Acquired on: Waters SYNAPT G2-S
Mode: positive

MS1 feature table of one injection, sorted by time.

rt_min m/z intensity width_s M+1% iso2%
10.05 158.091 1.5e2 10 - -
10.05 125.958 1.4e2 10 - -
10.05 479.231 1.3e2 10 - -
10.05 146.974 1.2e2 6 - -
10.05 291.149 8.4e1 8 - -
10.06 291.154 3.5e2 14 - -
10.06 221.148 3.4e2 7 - -
10.06 344.279 2.8e2 7 - -
10.06 140.984 2.2e2 12 - -
10.06 214.913 2.2e2 12 - -
10.06 149.053 1.9e2 10 - -
10.06 347.222 1.6e2 9 - -
10.06 145.949 1.1e2 7 - -
10.09 233.074 3.3e2 9 - -
10.09 275.160 2.5e2 7 - -
10.09 100.502 2.5e2 20 - -
10.09 130.960 2.4e2 10 - -
10.09 491.294 1.9e2 8 - -
10.09 148.080 1.4e2 8 - -
10.09 190.925 1.3e2 8 - -
10.09 353.196 1.2e2 7 - -
10.13 235.165 3.1e2 7 - -
10.13 264.078 2.9e2 7 - -
10.13 135.074 2.6e2 10 - -
10.13 413.141 2.0e2 35 - -
10.14 558.435 2.4e2 10 - -
10.14 232.887 1.7e2 14 - -
10.14 315.177 1.4e2 7 - -
10.15 199.176 2.4e2 24 - -
10.15 257.135 2.0e2 10 - -
10.15 307.190 1.8e2 13 - -
10.15 105.063 1.5e2 13 - -
10.15 157.094 1.3e2 10 - -
10.15 272.254 1.0e2 3 - -
10.16 189.158 3.1e2 4 - -
10.16 195.907 2.4e2 21 - -
10.16 135.110 2.3e2 12 - -
10.16 163.105 1.8e2 4 - -
10.16 193.153 1.7e2 10 - -
10.16 253.173 1.1e2 8 - -
10.17 229.135 4.3e2 9 - -
10.17 219.133 3.3e2 17 - -
10.17 165.084 2.0e2 12 - -
10.17 231.135 2.0e2 8 - -
10.17 231.117 1.9e2 10 - -
10.17 145.028 1.3e2 10 - -
10.18 230.888 2.0e2 2 - -
10.18 263.163 1.8e2 8 - -
10.18 101.943 1.8e2 8 - -
10.18 281.097 1.5e2 8 - -
10.18 218.103 1.2e2 4 - -
10.19 323.183 2.9e2 7 - -
10.19 257.130 2.5e2 6 - -
10.19 124.948 2.2e2 11 - -
10.19 317.046 2.0e2 7 - -
10.19 149.089 1.6e2 15 - -
10.19 142.982 1.4e2 9 - -
10.20 343.209 3.4e2 6 - -
10.20 309.167 2.0e2 3 - -
10.20 95.077 1.6e2 4 - -
10.20 219.171 1.3e2 4 - -
10.20 186.997 1.1e2 3 - -
10.20 397.270 3.0e2 4 - -
10.20 284.293 2.7e2 4 - -
10.20 156.883 2.5e2 3 - -
10.20 225.906 2.1e2 6 - -
10.20 149.125 1.7e2 10 - -
10.21 397.277 2.7e2 5 - -
10.21 163.143 2.7e2 8 - -
10.21 94.958 2.4e2 16 - -
10.21 215.884 2.0e2 9 - -
10.21 135.985 1.9e2 22 - -
10.21 114.084 1.8e2 7 - -
10.21 225.106 1.5e2 4 - -
10.21 199.145 1.2e2 7 - -
10.21 507.265 1.2e2 8 - -
10.22 338.341 3.3e2 13 - -
10.22 233.076 3.0e2 10 - -
10.22 357.177 2.5e2 5 - -
10.22 440.218 1.9e2 7 - -
10.22 299.107 1.6e2 8 - -
10.22 337.129 1.4e2 6 - -
10.22 258.883 1.2e2 6 - -
10.23 203.102 2.1e2 6 - -
10.23 230.885 2.0e2 11 - -
10.23 453.245 2.0e2 10 - -
10.23 335.129 1.9e2 5 - -
10.23 111.961 1.2e2 4 - -
10.24 213.105 3.2e2 14 - -
10.24 374.191 2.9e2 5 - -
10.24 505.196 1.8e2 4 - -
10.24 144.986 1.8e2 4 - -
10.24 161.125 1.6e2 11 - -
10.24 217.154 1.5e2 21 - -
10.24 327.124 1.4e2 3 - -
10.25 297.215 3.6e2 4 - -
10.25 233.148 2.8e2 26 - -
10.25 137.035 2.8e2 13 - -
10.25 244.258 2.4e2 7 - -
10.25 295.191 1.8e2 6 - -
10.25 302.078 1.6e2 8 - -
10.25 93.062 1.0e2 4 - -
10.26 277.177 3.9e2 9 - -
10.26 453.214 2.0e2 5 - -
10.26 205.154 9.9e1 6 - -
10.26 337.251 9.7e1 8 - -
10.27 230.246 3.8e2 7 - -
10.27 133.058 3.1e2 8 - -
10.27 158.147 2.3e2 15 - -
10.27 243.080 2.3e2 10 - -
10.27 191.100 2.3e2 17 - -
10.27 124.950 1.8e2 9 - -
10.27 145.095 1.4e2 5 - -
10.27 146.973 1.4e2 8 - -
10.27 228.228 1.4e2 8 - -
10.28 221.148 3.7e2 8 - -
10.28 105.026 2.8e2 7 - -
10.28 170.091 2.7e2 8 - -
10.28 267.192 2.6e2 19 - -
10.28 381.185 2.5e2 7 - -
10.28 352.254 2.5e2 29 - -
10.28 158.088 2.2e2 6 - -
10.28 163.070 2.0e2 12 - -
10.28 131.079 1.2e2 8 - -
10.30 137.957 4.1e2 7 - -
10.30 177.050 4.1e2 5 - -
10.30 312.328 2.5e2 6 - -
10.30 128.055 2.0e2 10 - -
10.30 309.204 2.0e2 23 - -
10.30 281.171 1.8e2 15 - -
10.30 226.076 1.2e2 6 - -
10.34 109.962 2.5e2 7 - -
10.34 627.234 1.7e2 5 - -
10.34 173.126 1.4e2 8 - -
10.34 144.074 1.4e2 8 - -
10.36 219.049 1.8e2 8 - -
10.37 413.270 4.0e2 9 - -
10.37 161.088 2.8e2 13 - -
10.37 317.134 2.6e2 7 - -
10.37 135.110 2.2e2 18 - -
10.37 189.160 1.8e2 8 - -
10.37 423.241 1.8e2 13 - -
10.37 147.110 1.8e2 10 - -
10.37 311.220 1.3e2 8 - -
10.38 371.189 3.0e2 11 - -
10.38 249.144 2.5e2 7 - -
10.38 225.145 2.4e2 3 - -
10.38 271.260 2.3e2 17 - -
10.38 358.176 2.1e2 7 - -
10.38 439.213 1.7e2 7 - -
10.38 125.956 1.4e2 3 - -
10.39 339.252 2.5e2 9 - -
10.39 218.148 1.9e2 13 - -
10.39 199.143 1.6e2 8 - -
10.39 149.090 1.0e2 8 - -
10.40 367.211 2.9e2 7 - -
10.40 284.236 2.2e2 37 - -
10.40 92.959 2.0e2 10 - -
10.40 729.342 1.8e2 6 - -
10.40 171.093 1.4e2 8 - -
10.42 126.953 3.7e2 11 - -
10.42 251.162 3.6e2 10 - -
10.42 729.331 3.1e2 11 - -
10.42 112.959 1.5e2 12 - -
10.42 261.130 1.4e2 12 - -
10.44 635.191 4.3e2 8 - -
10.44 366.962 4.0e2 7 - -
10.44 764.373 3.4e2 10 - -
10.44 254.991 3.1e2 5 - -
10.44 289.177 2.9e2 12 - -
10.44 179.102 2.7e2 13 - -
10.44 257.134 2.3e2 17 - -
10.44 312.325 2.2e2 6 - -
10.44 121.094 2.0e2 7 - -
10.44 279.155 2.0e2 8 - -
10.44 167.981 1.9e2 13 - -
10.44 181.102 1.8e2 18 - -
10.44 230.139 1.7e2 11 - -
10.44 270.100 1.6e2 8 - -
10.44 151.106 1.5e2 6 - -
10.44 475.294 1.4e2 6 - -
10.44 133.968 1.4e2 11 - -
10.47 250.174 4.2e2 8 - -
10.47 279.194 1.3e2 13 - -
10.48 243.880 3.5e2 59 - -
10.48 303.157 2.9e2 3 - -
10.48 616.476 2.6e2 8 - -
10.48 291.155 2.0e2 16 - -
10.48 217.157 1.8e2 8 - -
10.48 138.096 1.5e2 8 - -
10.49 218.151 2.8e2 17 - -
10.49 245.151 2.6e2 7 - -
10.49 156.036 2.3e2 16 - -
10.49 107.078 2.3e2 18 - -
10.49 197.912 2.1e2 5 - -
10.49 532.229 1.8e2 4 - -
10.50 601.383 3.0e2 5 - -
10.50 305.152 2.5e2 8 - -
10.50 441.303 2.2e2 8 - -
10.50 101.957 2.1e2 11 - -
